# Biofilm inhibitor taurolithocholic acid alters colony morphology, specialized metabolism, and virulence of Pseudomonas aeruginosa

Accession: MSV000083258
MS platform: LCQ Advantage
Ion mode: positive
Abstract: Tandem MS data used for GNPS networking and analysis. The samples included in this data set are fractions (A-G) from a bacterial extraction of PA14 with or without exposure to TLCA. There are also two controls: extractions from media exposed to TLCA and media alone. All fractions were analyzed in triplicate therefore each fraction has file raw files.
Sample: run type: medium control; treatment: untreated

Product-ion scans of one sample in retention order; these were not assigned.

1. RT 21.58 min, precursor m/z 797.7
strong (>30%): 518.0 683.8 688.4 765.8 779.1
medium (5-30%): 410.1 684.9 765.0
weak (<5%): 780.0

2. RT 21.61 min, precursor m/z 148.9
strong (>30%): 148.9
medium (5-30%): 130.3 134.5
weak (<5%): 85.5 104.6 107.1 116.3 119.6 131.7

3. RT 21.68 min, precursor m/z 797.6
strong (>30%): 480.7 681.1 684.6 717.9 748.2 780.3

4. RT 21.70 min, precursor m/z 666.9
strong (>30%): 359.2 605.9 623.4 636.7 666.9
medium (5-30%): 376.4 435.2 454.0 486.6 529.3 578.0 589.4 652.7
weak (<5%): 436.0 544.6 635.0

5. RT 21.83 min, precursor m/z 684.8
strong (>30%): 428.7
medium (5-30%): 354.7 358.5 429.8 444.7 683.1
weak (<5%): 284.5 298.7 355.7 357.7 359.3 370.5 372.7 386.5 460.4 506.0 650.5 666.6

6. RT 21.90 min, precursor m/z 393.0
strong (>30%): 148.8 149.9 166.6 260.5 261.4 278.7 279.6
medium (5-30%): 112.5 113.5 150.9 165.9 167.6 259.9 277.8 280.7
weak (<5%): 162.8 168.8 256.3

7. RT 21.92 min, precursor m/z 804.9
strong (>30%): 412.9 414.0
weak (<5%): 359.8 472.8 597.8 603.6 647.0 674.3 691.7 802.9 804.8

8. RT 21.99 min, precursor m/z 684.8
strong (>30%): 428.8
medium (5-30%): 354.8 358.5 359.4 429.8 666.5
weak (<5%): 298.5 355.8 372.1 428.1 444.8 460.4 650.4 651.9 679.5 684.7

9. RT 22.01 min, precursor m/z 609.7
strong (>30%): 354.7
medium (5-30%): 284.6 298.5 386.3 609.7
weak (<5%): 238.3 266.7 268.8 282.7 297.6 360.2 370.2 370.8 372.2 385.2 414.8 488.8 576.7

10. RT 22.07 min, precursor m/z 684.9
strong (>30%): 428.8 429.8
medium (5-30%): 354.7 355.8 358.4 359.4 684.9
weak (<5%): 268.7 284.7 370.6 372.7 386.6 444.6 460.8 649.6 666.5 683.0

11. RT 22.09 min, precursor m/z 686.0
strong (>30%): 428.8 429.8 430.7 685.8
medium (5-30%): 354.8 355.8 356.7 358.5 359.6 360.6 461.5 462.3 667.7 684.2
weak (<5%): 372.7 373.5 444.9 651.4

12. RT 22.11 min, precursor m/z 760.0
strong (>30%): 298.4 299.5 300.6 428.6 429.8 502.7 503.7 504.7
medium (5-30%): 268.8 280.8 282.3 312.6 354.7 358.7 359.8 430.7 741.5 760.0

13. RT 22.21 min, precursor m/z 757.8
strong (>30%): 298.5 428.8 502.5
medium (5-30%): 220.9 264.6 280.5 282.1 354.7 357.5 358.4 386.8 416.9 503.1 518.7 534.2 718.9 726.7 757.6

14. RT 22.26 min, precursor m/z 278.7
strong (>30%): 166.5 204.5 278.9
medium (5-30%): 111.9 139.9 148.9 194.0 196.8 243.0 260.2 260.9 261.7
weak (<5%): 109.0 142.7 164.6 194.9 251.0 264.5

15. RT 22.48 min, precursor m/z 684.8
strong (>30%): 428.8 429.8
medium (5-30%): 354.8 358.3 444.8 685.1
weak (<5%): 284.8 285.7 340.8 355.8 359.5 370.9 372.9 390.1 391.3 460.2 461.4 666.6

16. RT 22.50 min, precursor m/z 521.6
strong (>30%): 409.7
medium (5-30%): 221.7 278.4 294.7 298.0 350.6 351.2 355.9 365.4 395.6 408.2 419.0 421.0 474.5 503.8 504.9
weak (<5%): 327.4 505.7

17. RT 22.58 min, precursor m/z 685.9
strong (>30%): 428.8 429.8 430.7
medium (5-30%): 284.6 354.7 355.8 358.5 359.7 360.6 445.7 651.4 667.6 685.6
weak (<5%): 285.9 387.4 444.7 446.8 684.1

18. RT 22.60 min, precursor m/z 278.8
strong (>30%): 166.6 204.5 278.8
medium (5-30%): 148.9 222.2 231.6 236.5 250.8 260.7
weak (<5%): 122.7 134.7 151.0 179.7 197.0 203.4 218.5 242.7 245.7

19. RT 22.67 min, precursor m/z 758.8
strong (>30%): 298.4 428.8 502.7
medium (5-30%): 280.8 282.4 299.5 312.6 354.7 357.9 358.5 429.7 446.0 460.5 501.9 503.8 740.5
weak (<5%): 359.5 534.8

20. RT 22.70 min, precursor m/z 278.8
strong (>30%): 148.8 166.7 204.5 278.8
medium (5-30%): 112.3 115.6 180.5 200.6 203.6 219.0 220.9 222.4 242.0 246.5 260.7
weak (<5%): 111.2 218.2 261.5

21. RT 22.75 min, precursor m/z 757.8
strong (>30%): 298.4 502.8
medium (5-30%): 266.7 280.8 282.3 312.0 312.7 358.2 372.3 414.8 428.7 441.0 502.1
weak (<5%): 238.6 297.3 344.5 444.7 645.4

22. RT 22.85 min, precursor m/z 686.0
strong (>30%): 428.8 429.8 430.8
medium (5-30%): 354.7 356.8 358.4 359.6 360.5 370.9 444.8 446.6 462.6 685.9
weak (<5%): 238.5 313.6 356.0 461.6 667.8

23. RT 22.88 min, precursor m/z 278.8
strong (>30%): 166.7 204.5
medium (5-30%): 113.6 138.9 148.8 234.1 238.3 260.6 261.9 278.8
weak (<5%): 139.9 189.7 203.9 209.6 232.6 242.7 246.4 247.2

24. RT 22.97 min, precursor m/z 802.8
strong (>30%): 475.7 593.0 644.9 710.8 790.9
medium (5-30%): 690.6 736.3

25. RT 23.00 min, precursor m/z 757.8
strong (>30%): 298.5 428.7 502.6
medium (5-30%): 280.9 282.6 284.5 296.4 312.5 354.8 358.5
weak (<5%): 281.9 344.5 368.6 372.5 376.2 459.7 533.4 740.5

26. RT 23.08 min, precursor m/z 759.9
strong (>30%): 298.4 299.5 428.9 429.8 502.8 503.7 504.7
medium (5-30%): 265.1 266.6 280.9 282.2 300.5 312.6 358.5 359.6 430.7 741.6 758.2

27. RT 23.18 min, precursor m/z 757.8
strong (>30%): 298.0 298.6 428.7 502.7
medium (5-30%): 238.5 264.6 266.7 280.8 295.1 312.5 344.5 355.0 357.9 358.6 414.8 491.5 502.0 757.9

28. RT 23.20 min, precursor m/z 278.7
strong (>30%): 148.8 166.6 204.5
medium (5-30%): 242.6 260.9 278.9
weak (<5%): 86.5 119.7 123.8 146.7 177.7 180.8 202.8 249.7 261.5 276.4

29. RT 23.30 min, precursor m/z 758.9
strong (>30%): 298.5 428.7 502.7 503.7
medium (5-30%): 266.6 280.7 282.1 297.1 297.7 299.5 312.6 313.7 354.7 357.7 358.5 429.8 740.5
weak (<5%): 264.9

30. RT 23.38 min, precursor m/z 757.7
strong (>30%): 298.5 502.7
medium (5-30%): 266.7 281.0 282.5 297.4 312.5 325.1 354.7 358.3 414.7 428.7 534.2
weak (<5%): 268.8 372.2 389.3 444.6 459.6

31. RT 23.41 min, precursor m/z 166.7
strong (>30%): 148.6 166.9
medium (5-30%): 106.9 120.5 136.9 138.7 149.9
weak (<5%): 119.6 130.8 133.6 147.2 152.4 163.1

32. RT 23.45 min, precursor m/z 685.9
strong (>30%): 428.8 429.8 430.7
medium (5-30%): 284.6 354.8 355.8 356.8 358.4 359.5 360.4 373.7 386.4 387.6 445.6 460.2 461.2 667.7 685.8

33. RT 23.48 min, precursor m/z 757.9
strong (>30%): 298.4 358.4 428.6 502.6
medium (5-30%): 280.8 297.5 312.5 328.4 344.5 414.8 468.9 534.2 740.6 758.2
weak (<5%): 282.7 342.3 354.7 459.2

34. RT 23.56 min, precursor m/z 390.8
strong (>30%): 148.9 166.6 278.6
medium (5-30%): 112.2 180.6 259.8 260.6
weak (<5%): 112.9 122.3 149.5 162.9 165.5 258.6

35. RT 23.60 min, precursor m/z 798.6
strong (>30%): 635.5 640.2 755.9 799.0
medium (5-30%): 781.3

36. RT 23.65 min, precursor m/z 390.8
strong (>30%): 148.9 166.7 278.6
medium (5-30%): 162.9 260.3
weak (<5%): 112.0 112.7 166.0 180.6 257.9 277.6

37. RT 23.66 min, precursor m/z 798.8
strong (>30%): 426.1
medium (5-30%): 509.3 550.8 575.3 726.4 762.1
weak (<5%): 636.8 744.7

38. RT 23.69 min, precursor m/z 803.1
strong (>30%): 413.0 718.3 785.1
medium (5-30%): 504.8 690.1 734.6 782.7

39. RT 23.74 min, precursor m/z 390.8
strong (>30%): 148.9 166.7 278.6
medium (5-30%): 112.6 162.9 180.6 260.3
weak (<5%): 149.6 259.0 277.7

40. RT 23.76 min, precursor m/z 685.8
strong (>30%): 428.8 429.8 430.7
medium (5-30%): 354.7 355.7 358.5 359.5 360.6 460.4 667.7 684.1 685.8
weak (<5%): 356.9 386.4 445.8 461.4 462.4 651.5

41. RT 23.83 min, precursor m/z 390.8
strong (>30%): 148.9 166.7 278.7
medium (5-30%): 112.4 162.8 260.4
weak (<5%): 148.2 166.0 180.5 258.3 259.5 276.9 277.8

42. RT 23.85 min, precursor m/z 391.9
strong (>30%): 148.9 166.6 260.5 278.6
medium (5-30%): 112.6 259.7
weak (<5%): 150.0 162.9 180.6 277.6 279.7

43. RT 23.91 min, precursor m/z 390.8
strong (>30%): 148.9 166.6 260.4 278.7
medium (5-30%): 162.9 180.6
weak (<5%): 112.5 165.6 179.7 259.5 278.0

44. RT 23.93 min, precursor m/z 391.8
strong (>30%): 148.9 260.3 278.6
medium (5-30%): 112.5 166.7
weak (<5%): 111.7 150.0 162.9 166.0 180.7 258.1 258.9 277.3

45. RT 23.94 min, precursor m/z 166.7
strong (>30%): 148.7 166.8
medium (5-30%): 120.7 138.9 152.2
weak (<5%): 96.8 110.9 123.9 124.7 136.3

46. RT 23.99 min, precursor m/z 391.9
strong (>30%): 148.8 260.3 278.6
medium (5-30%): 112.6 166.7
weak (<5%): 149.6 162.9 166.0 167.6 179.9 180.7 258.1 258.9 277.1 279.7

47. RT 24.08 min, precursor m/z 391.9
strong (>30%): 148.8 260.4 278.6
medium (5-30%): 112.6 166.6 259.4
weak (<5%): 111.9 149.5 162.8 180.6 247.7 256.4 257.6 277.7 279.6

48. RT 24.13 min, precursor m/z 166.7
strong (>30%): 148.8 166.8
medium (5-30%): 78.6 80.5 106.7 119.7 134.0 138.7 148.1
weak (<5%): 83.8 93.0 96.8 130.7

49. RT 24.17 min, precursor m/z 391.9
strong (>30%): 148.8 166.6 260.3 278.6
medium (5-30%): 112.4
weak (<5%): 149.8 162.9 167.7 180.5 258.5 259.3 279.7 389.8

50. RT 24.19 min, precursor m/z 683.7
strong (>30%): 358.4 428.7
medium (5-30%): 284.6 298.6 354.8 357.3 372.2 403.9 445.2 459.9 460.6 683.7
weak (<5%): 267.1 297.3 312.8 356.3 386.8 458.7

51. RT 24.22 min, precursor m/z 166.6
strong (>30%): 148.7 166.8
medium (5-30%): 106.3 119.8 138.9 147.7
weak (<5%): 122.8 152.5 162.9

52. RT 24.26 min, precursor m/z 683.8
strong (>30%): 358.4 428.7
medium (5-30%): 354.7 372.7 460.2
weak (<5%): 282.1 284.5 312.6 355.5 369.8 386.9 404.5 428.0 459.4 488.9 666.4 680.2 684.0

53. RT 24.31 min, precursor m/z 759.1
strong (>30%): 298.5 299.5 428.8 502.7 503.8
medium (5-30%): 280.8 281.7 312.4 354.8 358.4 359.6 372.3 429.8 461.5 740.4 757.2
weak (<5%): 444.7 758.8

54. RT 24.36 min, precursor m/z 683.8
strong (>30%): 358.4 428.7
medium (5-30%): 354.8 444.7 460.5 650.6 683.8
weak (<5%): 223.0 284.5 298.3 370.9 372.6 385.2 386.3 391.7 458.2 488.7 593.1

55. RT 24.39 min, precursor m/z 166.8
strong (>30%): 148.7 166.8
medium (5-30%): 119.2 120.2 124.4
weak (<5%): 106.7 134.3 137.8 152.4

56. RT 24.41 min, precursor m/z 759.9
strong (>30%): 298.6 299.5 429.8 430.8 502.7 503.8 504.7
medium (5-30%): 281.9 282.7 297.9 300.5 312.5 313.4 359.4 372.6 428.8 741.6 759.9

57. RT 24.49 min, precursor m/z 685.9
strong (>30%): 428.8 429.8 430.7
medium (5-30%): 354.8 356.7 358.5 359.4 360.4 372.2 373.4 386.5 387.7 444.8 460.2 461.3 462.5 667.6 686.0

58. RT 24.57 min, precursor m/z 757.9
strong (>30%): 298.5 428.7 502.7
medium (5-30%): 266.7 280.8 296.8 297.7 312.4 344.4 354.8 358.4 372.5 414.7 444.8 460.5 740.8 757.6
weak (<5%): 722.2

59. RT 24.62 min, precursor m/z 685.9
strong (>30%): 428.8 429.8 430.7
medium (5-30%): 354.8 355.9 358.3 359.5 360.4 371.0 372.5 386.3 445.8 446.9 459.9 460.9 461.9 684.1 685.9

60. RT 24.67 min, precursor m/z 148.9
strong (>30%): 148.9
medium (5-30%): 104.7 115.8 116.5 121.9
weak (<5%): 80.6 114.4 128.0 130.7 133.9

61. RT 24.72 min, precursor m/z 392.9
strong (>30%): 148.9 149.9 166.6 261.4 278.7 279.7
medium (5-30%): 112.2 150.9 162.8 167.7 259.7 260.4 278.1 280.8
weak (<5%): 113.3 168.6 256.6 259.0

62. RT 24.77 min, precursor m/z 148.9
strong (>30%): 148.9
medium (5-30%): 104.6 120.8
weak (<5%): 116.4 121.6 131.6

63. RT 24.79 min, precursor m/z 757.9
strong (>30%): 298.4 502.7
medium (5-30%): 264.8 280.8 297.4 312.5 354.7 358.5 372.6 414.7 428.7 534.4
weak (<5%): 266.8 280.2 282.4 342.3 444.8 460.3

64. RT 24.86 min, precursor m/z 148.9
strong (>30%): 148.8
medium (5-30%): 116.7 130.6
weak (<5%): 87.5 116.0 120.5

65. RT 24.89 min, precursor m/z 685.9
strong (>30%): 428.8 429.8 430.8
medium (5-30%): 238.4 354.8 355.8 358.5 359.7 360.5 372.4 460.3 461.5 667.6 685.8
weak (<5%): 356.9 387.4 462.5 668.8

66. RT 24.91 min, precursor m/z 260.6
strong (>30%): 242.7 260.9
medium (5-30%): 98.6 182.7 185.0 202.5 224.8 241.5 243.7
weak (<5%): 96.7 166.8 168.7 185.9 199.7 203.9 225.9 228.7 232.8

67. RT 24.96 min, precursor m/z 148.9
strong (>30%): 148.8
medium (5-30%): 92.7 104.6 116.7 133.9
weak (<5%): 77.6 102.7 108.0 112.8 115.7

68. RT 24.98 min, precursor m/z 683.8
strong (>30%): 358.5 428.8
medium (5-30%): 298.7 354.9 357.5 372.4 386.3 460.4 683.9
weak (<5%): 238.3 240.6 312.6 368.4 444.5 446.4 459.1 636.5 666.3

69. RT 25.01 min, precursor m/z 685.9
strong (>30%): 428.7 429.8 430.8
medium (5-30%): 314.9 354.8 355.8 356.7 358.5 359.4 360.4 372.6 374.1 445.3 460.4 461.5 685.9
weak (<5%): 298.6 462.4

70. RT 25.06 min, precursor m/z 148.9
strong (>30%): 148.9
medium (5-30%): 115.2 116.5 117.7 134.6
weak (<5%): 119.7 129.1

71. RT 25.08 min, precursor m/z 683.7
strong (>30%): 358.4 428.8
medium (5-30%): 354.8 372.5 460.5 683.6
weak (<5%): 252.6 268.7 284.5 342.2 384.7 386.5 390.0 400.0 427.9 444.5 459.5 666.3

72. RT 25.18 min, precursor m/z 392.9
strong (>30%): 148.9 149.9 260.5 261.4 278.6 279.7
medium (5-30%): 166.6 167.6 181.9 259.5
weak (<5%): 112.3 150.8 162.9 163.8 168.6 180.6 262.3 280.8

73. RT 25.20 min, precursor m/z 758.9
strong (>30%): 298.4 428.7 502.7
medium (5-30%): 266.2 266.9 280.9 299.4 312.5 313.5 354.7 357.9 358.6 359.6 372.6 429.7 503.7 534.5 740.5

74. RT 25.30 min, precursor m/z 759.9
strong (>30%): 298.4 299.5 300.4 502.7 503.6
medium (5-30%): 281.0 282.6 284.7 312.3 355.8 358.6 359.6 428.8 429.8 430.6 504.5 535.5 741.5
